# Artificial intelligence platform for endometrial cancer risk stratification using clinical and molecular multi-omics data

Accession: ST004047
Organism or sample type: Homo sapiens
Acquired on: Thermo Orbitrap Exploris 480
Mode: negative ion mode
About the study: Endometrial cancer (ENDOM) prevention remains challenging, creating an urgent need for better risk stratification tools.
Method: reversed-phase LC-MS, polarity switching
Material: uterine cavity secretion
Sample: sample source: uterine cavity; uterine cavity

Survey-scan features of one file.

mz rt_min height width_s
432.807 0.69 1.9e6 3
288.769 0.69 1.8e6 3
214.049 0.69 1.7e6 6
226.816 0.69 1.6e6 3
324.762 0.69 1.6e6 3
542.651 0.69 1.4e6 4
448.781 0.69 1.3e6 3
274.792 0.69 1.2e6 3
224.819 0.69 1.2e6 3
337.867 0.69 1.1e6 6
156.028 0.69 1.1e6 4
602.607 0.69 1.1e6 3
163.991 0.69 1.0e6 4
214.018 0.69 9.2e5 3
640.628 0.69 8.8e5 3
189.005 0.69 8.1e5 5
364.781 0.69 7.9e5 3
334.861 0.69 7.9e5 3
321.872 0.69 7.5e5 3
307.856 0.69 6.7e5 4
248.884 0.69 6.5e5 3
393.828 0.69 6.3e5 9
439.842 0.69 6.3e5 3
251.032 0.69 6.0e5 4
592.737 0.69 5.7e5 3
451.787 0.69 5.3e5 7
183.963 0.71 4.5e6 7
200.054 0.71 4.0e6 3
74.025 0.71 3.6e6 4
79.957 0.71 3.3e6 5
113.024 0.71 2.8e6 3
145.999 0.71 2.7e6 4
71.014 0.71 1.7e6 3
178.007 0.71 1.7e6 3
131.983 0.71 1.6e6 4
131.046 0.71 1.4e6 9
85.029 0.71 1.4e6 3
297.883 0.71 1.1e6 8
381.883 0.71 1.1e6 3
416.053 0.71 9.9e5 3
